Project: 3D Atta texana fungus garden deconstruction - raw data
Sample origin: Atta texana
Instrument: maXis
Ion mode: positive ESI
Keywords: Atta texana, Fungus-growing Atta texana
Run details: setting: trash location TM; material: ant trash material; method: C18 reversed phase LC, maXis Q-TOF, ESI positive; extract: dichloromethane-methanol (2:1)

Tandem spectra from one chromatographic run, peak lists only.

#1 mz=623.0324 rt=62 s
125.9915/59,287.9458/43,289.9436/84,290.9296/56,329.9579/60,331.9531/165,333.9463/42,351.9609/89,353.9543/67,393.9704/243,395.9662/42,413.9782/167,415.9724/136,455.9862/206,457.9846/62,475.9920/249,477.9893/412,478.9885/54,540.0063/999,541.0075/91,558.0169/337,559.0190/48,623.0319/995

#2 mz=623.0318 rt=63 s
125.9912/45,287.9483/47,289.9442/81,290.9278/42,331.9530/139,351.9603/96,353.9552/48,393.9710/200,413.9760/146,415.9720/140,455.9869/205,457.9832/71,475.9940/211,477.9898/363,478.9890/46,540.0049/999,541.0074/130,558.0154/339,623.0325/936

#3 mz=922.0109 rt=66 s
165.9994/41,177.0065/61,196.0900/54,227.0643/49,255.0842/59,277.0722/40,299.0549/105,301.1361/68,302.1584/50,310.0918/45,319.1244/46,334.1154/42,345.0821/69,427.1094/47,455.0947/40,457.1547/73,622.0221/50,623.0170/44,644.0084/65,922.0076/999

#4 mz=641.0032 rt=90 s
140.0703/297,249.0984/227,282.1505/245,286.0644/197,417.0100/293,505.2019/238,513.1310/208,520.2244/219,577.8662/215,602.0258/999,603.0351/364

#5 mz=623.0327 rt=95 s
125.9925/46,269.9363/44,289.9441/70,290.9277/44,291.9407/40,309.9522/41,329.9608/47,331.9550/112,349.9655/42,351.9608/90,353.9550/49,373.9653/58,393.9710/233,395.9669/50,413.9764/139,415.9728/148,455.9870/194,457.9852/59,475.9940/241,477.9889/425,478.9888/42,540.0063/999,541.0084/118,558.0168/337,559.0191/42,623.0324/912

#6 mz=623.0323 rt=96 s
247.9345/43,269.9373/42,287.9489/45,289.9444/66,290.9281/44,291.9392/47,329.9571/55,331.9541/112,351.9597/90,353.9544/55,373.9668/43,393.9711/218,395.9664/41,413.9776/165,415.9732/139,455.9873/202,457.9824/64,475.9946/256,477.9892/405,478.9878/44,540.0060/999,541.0091/99,558.0176/309,623.0311/906

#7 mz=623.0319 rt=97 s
269.9370/44,287.9491/45,289.9427/68,290.9278/40,291.9402/45,311.9486/42,329.9567/45,331.9544/138,333.9485/45,351.9617/90,353.9566/49,373.9659/48,393.9700/228,413.9775/154,415.9738/138,455.9875/235,457.9814/59,475.9944/240,477.9894/401,540.0065/999,541.0104/109,558.0161/378,623.0323/971

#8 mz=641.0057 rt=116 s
249.0753/298,265.0645/343,269.0690/288,281.1395/479,313.0575/303,315.0766/308,318.1015/288,378.0182/379,439.9291/278,443.9111/293,538.0330/272,596.1734/298,602.0233/999,622.0294/363

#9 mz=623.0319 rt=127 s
269.9374/42,287.9481/55,289.9432/61,290.9281/48,291.9391/42,329.9586/40,331.9553/129,333.9507/44,351.9599/103,353.9558/55,373.9666/49,393.9710/277,413.9769/169,415.9721/147,455.9875/217,457.9839/65,475.9940/252,477.9896/404,478.9907/46,540.0060/999,541.0079/124,558.0179/337,623.0317/922

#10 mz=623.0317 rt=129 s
269.9353/51,287.9466/46,289.9427/90,290.9286/54,331.9539/115,351.9594/81,373.9659/42,393.9707/211,395.9657/45,413.9771/159,415.9719/153,455.9880/226,457.9833/67,475.9934/251,477.9887/375,478.9889/45,540.0060/999,541.0081/109,558.0180/341,623.0310/885

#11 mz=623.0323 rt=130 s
287.9459/55,289.9443/71,290.9275/44,331.9547/104,351.9619/87,352.9433/40,373.9661/41,393.9705/228,413.9761/163,415.9724/152,455.9874/192,457.9833/68,475.9931/238,477.9886/386,540.0056/999,541.0084/110,558.0171/298,623.0316/910

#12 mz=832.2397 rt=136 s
149.0430/56,167.0590/100,213.0704/56,221.0874/123,225.0408/193,239.0963/517,240.0974/155,241.0845/60,277.0726/75,281.0540/147,285.0092/111,295.1037/88,299.0632/575,300.0632/234,301.0630/86,303.0244/89,339.1180/61,344.9775/91,345.9925/60,355.0704/999,356.0678/174,357.0652/102,358.0887/58,359.0322/142,360.0309/102,361.0354/81,373.0850/104,415.0352/116,419.0016/96,420.9938/95,421.9857/51,429.1022/88,433.0398/56,490.0560/76,508.8129/51,829.0264/58

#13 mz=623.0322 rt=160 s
125.9908/48,269.9385/40,287.9488/47,289.9438/58,290.9268/42,291.9388/43,331.9547/121,351.9614/76,353.9566/43,373.9648/46,393.9710/218,395.9694/42,413.9778/144,415.9720/130,455.9883/197,457.9840/67,475.9937/232,477.9890/404,478.9876/43,540.0056/999,541.0090/123,558.0164/335,623.0307/885

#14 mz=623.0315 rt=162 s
125.9918/44,269.9364/49,287.9469/48,289.9439/85,290.9266/44,291.9383/49,329.9602/46,331.9550/137,333.9475/51,351.9621/73,352.9451/44,353.9555/49,393.9711/264,395.9687/58,413.9757/137,415.9728/125,455.9872/248,457.9831/63,475.9941/225,477.9898/434,478.9796/45,540.0065/999,541.0089/119,558.0160/348,559.0203/43,623.0322/937

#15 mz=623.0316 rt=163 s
287.9485/48,289.9437/68,290.9287/43,291.9391/46,331.9542/113,351.9594/71,353.9557/58,373.9643/46,393.9711/219,395.9684/49,413.9769/134,415.9736/143,455.9880/217,457.9836/56,475.9949/221,477.9900/365,478.9860/41,540.0062/999,541.0073/118,558.0176/352,559.0169/42,623.0328/913

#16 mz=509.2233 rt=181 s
131.0877/26,135.0840/52,146.1073/25,149.0932/24,164.1074/29,169.1234/28,177.0292/25,187.1056/40,199.0786/35,207.0899/24,213.1292/26,237.1125/45,239.1253/29,246.1135/36,249.1229/51,260.0284/24,261.1230/28,269.0862/26,277.1132/56,278.1664/27,283.1406/33,291.1442/27,296.1218/26,305.1375/28,340.1479/28,347.2001/29,349.1882/30,406.1408/28,451.2135/337,452.2208/135,461.1690/26,463.2143/27,464.2469/25,475.1325/25,507.1995/29,509.2218/999

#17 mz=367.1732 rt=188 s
131.0855/121,135.0871/93,137.0984/87,149.0974/93,154.0437/78,163.0759/80,167.0431/81,173.0971/173,175.1092/104,176.1072/147,177.0916/92,179.0657/119,185.0997/76,185.1373/126,186.1015/105,191.1096/83,193.1247/115,195.1022/86,207.1100/79,211.1079/103,227.1422/78,229.1133/121,237.1234/83,249.1571/108,292.1835/113,305.1389/117,321.0894/105,321.1775/95,330.1408/141,347.1377/95,349.1701/90,350.1603/77,365.1243/102,365.1557/431,365.2014/254,367.1720/999

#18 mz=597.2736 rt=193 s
118.0900/48,121.0714/78,149.0604/72,160.1091/49,175.1097/63,177.0708/47,183.1171/49,190.0058/51,212.1309/54,217.0340/57,223.0781/49,224.1303/51,239.0978/60,251.1260/57,255.1059/49,259.1428/50,267.1607/85,268.1152/52,291.1914/51,298.1452/55,304.0947/51,307.1102/49,308.1832/52,331.0587/55,334.1632/48,353.1570/60,362.1493/52,365.1651/50,366.9393/56,384.1495/49,481.2507/53,535.3102/60,539.2680/231,540.2211/49,595.2826/49,597.2723/999

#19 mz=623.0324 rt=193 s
287.9485/41,289.9449/55,291.9393/44,329.9584/41,331.9553/105,333.9493/43,351.9609/92,373.9644/47,393.9705/215,413.9772/147,415.9735/157,455.9874/218,457.9827/66,475.9937/221,477.9896/382,478.9886/41,540.0068/999,541.0109/130,558.0176/346,559.0168/41,623.0327/922

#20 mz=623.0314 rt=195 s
269.9370/41,287.9479/58,289.9450/75,290.9285/41,291.9373/45,329.9591/48,331.9540/124,333.9498/46,351.9603/106,353.9574/46,373.9629/41,391.9764/42,393.9712/261,395.9679/41,413.9774/161,415.9721/176,455.9872/227,457.9824/68,475.9927/281,477.9888/376,478.9873/46,540.0065/999,541.0082/126,558.0159/350,559.0218/45,623.0319/977

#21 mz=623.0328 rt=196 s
287.9477/41,289.9431/61,290.9283/42,329.9578/40,331.9532/113,351.9609/78,353.9556/58,373.9631/46,393.9699/207,395.9662/49,413.9764/144,415.9721/136,455.9861/183,457.9811/74,475.9938/206,477.9894/386,478.9874/45,540.0054/999,541.0074/99,558.0150/302,559.0214/45,623.0312/892

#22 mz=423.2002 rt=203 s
110.1078/67,119.0875/135,121.1008/88,140.1062/64,150.0997/69,159.0821/107,165.0836/80,167.0913/66,168.0996/73,171.1160/125,187.0958/63,189.1243/68,195.1159/72,203.1040/75,209.1211/88,221.1257/72,231.1363/169,233.1159/78,235.0962/69,241.0820/72,249.1152/98,258.1538/68,263.1272/84,273.1881/72,283.1700/71,287.1248/72,289.1458/99,315.1665/84,340.1883/69,387.1772/97,405.1891/195,406.1936/68,407.1613/76,407.2006/91,421.1788/180,423.1963/999

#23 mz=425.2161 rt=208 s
109.0625/127,121.0986/107,133.0969/87,137.0626/98,149.0954/94,154.0956/97,165.0949/121,166.0926/84,173.0926/158,173.1448/87,186.1302/98,199.1061/94,201.1691/88,203.0737/110,207.1027/98,211.1474/93,225.1056/111,229.1243/92,237.0768/145,251.1300/143,252.1041/164,259.1287/137,285.1418/100,291.1267/101,295.0628/88,297.1842/99,333.1774/101,363.1803/106,379.2148/108,381.2137/99,405.1862/284,407.1984/120,423.1616/106,423.1987/999,423.2395/287,425.2177/889

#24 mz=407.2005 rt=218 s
107.0831/87,108.0905/59,109.0599/101,123.0801/69,145.1022/85,151.0749/103,159.1156/67,166.0862/76,173.0943/146,173.1328/54,193.0850/63,203.1055/92,204.0771/71,206.0870/60,223.1089/62,227.1179/62,233.0792/55,241.1709/55,243.1417/75,245.1563/90,257.1153/67,269.1567/98,325.1761/56,326.1848/56,346.2051/57,355.1966/57,361.1871/60,363.2013/62,389.1636/57,389.2029/164,390.1498/61,390.1911/107,391.2074/72,405.1875/291,405.2435/65,407.2055/999

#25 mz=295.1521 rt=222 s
109.0653/102,119.0834/135,123.0405/66,135.0758/64,141.0717/69,147.0856/78,150.0914/89,163.0725/87,163.1092/62,169.0344/72,175.1487/130,177.0948/85,179.0704/74,185.1219/69,186.0584/73,187.1503/135,189.0874/62,191.1046/64,193.0819/86,194.0732/78,195.0271/93,211.0636/81,213.1226/74,217.1251/93,219.1036/123,226.0929/65,229.1244/75,231.0651/75,243.0697/72,247.1735/67,253.0753/70,257.1481/65,276.1985/63,277.1371/108,293.1332/87,295.1539/999

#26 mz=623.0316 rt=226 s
125.9915/40,269.9379/47,289.9430/65,290.9278/44,291.9374/44,329.9571/43,331.9544/112,351.9597/91,353.9548/50,393.9698/235,395.9651/48,413.9769/144,415.9719/158,455.9878/189,457.9848/79,475.9925/223,477.9894/411,540.0064/999,541.0095/120,558.0162/342,559.0214/42,623.0323/942

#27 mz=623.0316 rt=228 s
289.9434/76,331.9551/111,333.9507/48,351.9600/98,353.9564/50,393.9701/232,413.9771/165,415.9724/143,455.9880/192,457.9842/77,475.9940/227,477.9899/373,478.9865/44,540.0061/999,541.0094/119,558.0158/326,559.0218/40,623.0318/926

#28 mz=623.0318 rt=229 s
269.9382/44,287.9482/46,289.9430/76,290.9280/51,329.9584/42,331.9545/115,333.9491/42,351.9595/82,353.9575/57,373.9627/46,393.9702/204,395.9647/40,413.9752/142,415.9710/162,455.9881/199,457.9838/78,475.9933/267,477.9900/380,478.9878/41,540.0061/999,541.0090/95,558.0173/359,559.0188/49,623.0319/942

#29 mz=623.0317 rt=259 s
125.9918/42,287.9487/49,289.9432/92,290.9272/47,291.9383/42,331.9538/121,333.9504/45,351.9615/60,353.9565/48,393.9695/217,395.9662/46,413.9766/156,415.9734/135,455.9880/246,457.9839/68,475.9931/237,477.9901/409,478.9910/52,540.0063/999,541.0108/116,558.0165/327,623.0319/958

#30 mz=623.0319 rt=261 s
289.9429/73,290.9268/46,291.9389/43,331.9537/106,351.9601/93,353.9568/44,373.9641/46,393.9708/236,395.9658/40,413.9766/130,415.9748/140,455.9869/165,457.9828/66,475.9922/214,477.9896/390,540.0061/999,541.0104/107,558.0186/317,623.0320/829

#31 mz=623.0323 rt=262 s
269.9366/53,289.9447/73,291.9396/46,331.9540/132,333.9489/46,351.9587/80,353.9571/51,393.9707/217,395.9653/48,413.9758/151,415.9738/132,455.9873/227,457.9854/64,475.9941/246,477.9898/402,478.9858/49,540.0054/999,541.0094/104,558.0166/320,559.0165/45,623.0326/807

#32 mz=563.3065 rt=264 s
104.1104/66,112.0846/78,123.1127/138,133.1010/60,175.1147/73,187.1066/121,196.1091/59,197.0954/108,203.1096/83,206.1378/78,207.1010/65,229.1240/73,231.1391/105,233.1232/60,249.1505/67,259.1696/62,262.1509/97,274.1688/93,277.1393/62,298.1729/78,319.1429/72,321.1665/110,325.1868/69,365.1749/60,407.1909/250,408.1919/89,451.2541/76,463.2769/75,481.1470/68,505.3021/100,522.3055/59,523.3024/82,527.3220/75,547.2676/61,561.2975/176,563.3062/999

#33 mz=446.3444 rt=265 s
105.0718/119,107.0857/190,109.1001/123,121.0996/99,137.0978/106,146.1041/141,147.0789/131,149.0935/126,157.1012/104,159.1160/131,165.1303/101,187.1117/105,187.1505/121,189.0895/128,193.0846/98,197.1273/198,199.1562/134,201.0901/106,203.1123/121,203.1544/107,207.1140/98,211.1156/127,217.1226/150,219.1378/105,229.1197/108,236.1456/107,251.1736/116,256.1417/122,262.1831/111,263.1676/136,383.2265/117,384.2614/100,393.2067/143,428.3390/257,430.3449/99,446.3476/999

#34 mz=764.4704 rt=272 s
129.1018/179,197.1688/74,199.1793/99,213.1603/83,219.1488/110,227.1734/166,247.1415/418,248.1770/59,249.1581/68,253.2337/56,277.1588/71,292.1655/415,293.1718/108,304.1605/59,326.2420/130,360.2265/362,361.2272/74,372.2263/65,390.2416/71,403.2318/194,405.2454/67,417.2543/59,439.2361/55,474.3183/67,488.3186/87,517.3241/76,538.3088/72,552.3279/54,553.3141/57,580.3075/69,606.3766/89,629.3863/68,651.3774/124,665.4051/55,736.4628/109,764.4710/999

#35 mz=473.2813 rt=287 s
121.0674/181,135.1170/192,137.0618/112,137.0930/111,143.0822/225,145.0700/123,145.0985/143,159.0781/137,161.1303/117,163.1115/141,173.1249/107,177.0907/274,187.1079/171,188.1154/116,189.0913/158,189.1244/110,189.1632/190,197.1322/151,199.1146/111,203.1418/164,211.1493/138,217.1570/136,229.1231/107,250.1613/107,275.1135/525,283.1674/153,331.1582/111,391.2941/113,407.2924/110,413.2318/121,431.2437/156,455.3026/123,456.3693/441,470.3529/119,471.2773/139,473.2744/999

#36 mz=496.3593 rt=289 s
101.0632/45,107.0876/91,161.0565/47,163.1085/80,163.1495/94,173.1335/68,175.0703/57,183.1115/47,185.0923/56,185.1362/52,187.1506/62,197.1317/48,211.1172/48,215.1060/56,215.1388/45,217.1245/61,245.1495/51,255.1394/60,255.1719/47,271.2109/55,281.1580/54,307.1718/73,393.2986/505,394.3006/99,409.2928/999,410.2973/329,411.2971/90,437.2794/64,439.2386/60,450.2770/45,451.2779/52,461.2669/63,479.2646/46,481.2934/57,493.3039/62,496.3582/59

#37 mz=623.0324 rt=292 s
289.9445/57,290.9264/49,329.9578/43,331.9536/137,351.9591/89,353.9576/44,373.9655/45,393.9706/223,413.9771/153,415.9724/155,455.9878/212,457.9820/62,475.9933/217,477.9898/388,478.9890/48,540.0060/999,541.0070/112,558.0168/312,623.0320/898

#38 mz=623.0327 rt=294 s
125.9920/45,269.9363/57,287.9471/42,289.9429/73,290.9253/50,331.9532/138,333.9497/54,349.9644/43,351.9604/102,353.9560/46,393.9714/242,413.9783/174,415.9731/176,455.9864/219,457.9826/81,475.9937/245,477.9885/393,478.9905/47,540.0058/999,541.0094/126,558.0157/362,559.0172/54,623.0317/844

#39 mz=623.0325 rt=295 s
269.9378/56,289.9452/65,331.9541/119,333.9476/39,351.9615/73,352.9435/42,353.9535/52,373.9636/45,393.9716/208,395.9648/41,413.9768/141,415.9718/122,455.9864/179,457.9817/47,475.9925/228,477.9894/364,540.0068/970,541.0082/120,558.0171/316,559.0215/48,623.0321/999

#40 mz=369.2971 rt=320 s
100.9674/52,109.1004/111,131.0829/50,165.9748/51,169.0570/48,182.0308/55,190.0844/55,197.0930/50,202.1203/77,204.9526/47,206.1549/60,245.9303/49,255.1777/48,259.1141/50,281.1841/67,297.2167/69,314.9367/49,325.1678/48,350.9620/51,355.9438/65,367.1934/90,367.2859/80,369.2951/999
